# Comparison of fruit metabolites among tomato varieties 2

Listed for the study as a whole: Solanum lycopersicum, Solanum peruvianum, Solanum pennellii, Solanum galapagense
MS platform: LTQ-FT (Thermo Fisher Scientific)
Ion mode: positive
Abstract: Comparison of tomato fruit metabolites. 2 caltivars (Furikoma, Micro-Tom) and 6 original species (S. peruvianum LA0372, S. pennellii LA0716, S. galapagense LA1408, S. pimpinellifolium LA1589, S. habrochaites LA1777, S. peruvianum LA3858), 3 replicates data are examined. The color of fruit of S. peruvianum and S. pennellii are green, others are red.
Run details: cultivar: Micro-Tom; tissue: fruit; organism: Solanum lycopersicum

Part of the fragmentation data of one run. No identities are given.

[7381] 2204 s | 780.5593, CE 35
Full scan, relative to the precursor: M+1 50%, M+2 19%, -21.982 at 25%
ms2 = {500.4493: 1000, 520.4146: 618, 502.4580: 352, 645.4895: 258, 720.9550: 250, 425.0725: 240, 762.0779: 226, 470.1648: 192, 503.3658: 190, 735.5574: 142}

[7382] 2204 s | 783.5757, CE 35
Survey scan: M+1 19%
ms2 = {765.3040: 1000, 502.2897: 971, 521.3599: 835, 520.3707: 652, 503.4056: 554, 720.3057: 510, 642.7890: 501, 467.6519: 220, 601.3743: 196, 600.6760: 167}

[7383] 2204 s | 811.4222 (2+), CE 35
ms2 = {736.9999: 1000, 680.3651: 566, 788.4871: 228, 1165.5262: 202, 666.3803: 150, 722.9078: 128, 794.1221: 84, 736.3251: 84, 1066.4749: 75, 1222.5551: 66}

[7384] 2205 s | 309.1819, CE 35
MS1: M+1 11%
ms2 = {281.0471: 1000, 245.0488: 799, 282.0873: 555, 246.0065: 478, 244.0927: 366, 266.9746: 256, 268.0262: 213, 203.0832: 174, 201.9710: 172, 209.1344: 141}

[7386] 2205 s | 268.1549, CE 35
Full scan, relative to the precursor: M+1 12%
ms2 = {226.0928: 1000}

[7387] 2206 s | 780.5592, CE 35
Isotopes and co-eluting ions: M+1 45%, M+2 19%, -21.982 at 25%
ms2 = {520.3417: 1000, 502.3553: 910, 548.2960: 707, 518.4584: 490, 500.4560: 399, 469.9954: 273, 551.5250: 239, 744.1900: 224, 680.1762: 175, 721.4108: 147}

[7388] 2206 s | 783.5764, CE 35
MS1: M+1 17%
ms2 = {502.3774: 1000, 521.3881: 535, 503.2764: 415, 583.3221: 264, 765.5186: 178, 520.1516: 157, 701.3790: 153, 671.1607: 137, 739.1970: 137, 660.6666: 101}

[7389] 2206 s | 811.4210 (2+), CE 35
ms2 = {736.7734: 1000, 680.2534: 450, 737.4507: 320, 788.6874: 238, 722.9676: 156, 1165.4941: 154, 666.2468: 143, 680.8764: 105, 793.6581: 93, 1164.5046: 81}

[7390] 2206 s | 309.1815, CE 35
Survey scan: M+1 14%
ms2 = {280.9853: 1000, 245.0690: 792, 246.0482: 521, 281.9300: 518, 244.0128: 229, 267.9946: 222, 202.9465: 216, 266.9086: 207, 209.2345: 146, 204.0447: 145}

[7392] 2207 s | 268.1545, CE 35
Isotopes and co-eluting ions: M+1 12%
ms2 = {226.1072: 1000}

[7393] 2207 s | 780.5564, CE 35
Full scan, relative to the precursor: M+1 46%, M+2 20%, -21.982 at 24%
ms2 = {500.4808: 1000, 502.4113: 706, 597.5901: 634, 518.4153: 292, 762.4952: 282, 520.4702: 281, 682.4709: 255, 748.6400: 225, 637.8130: 163, 744.3016: 162}

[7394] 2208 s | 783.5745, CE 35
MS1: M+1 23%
ms2 = {503.2383: 1000, 502.4929: 895, 518.0682: 575, 521.3734: 444, 765.2410: 433, 471.3872: 339, 741.8773: 264, 727.2115: 194, 503.9241: 139, 600.4811: 129}
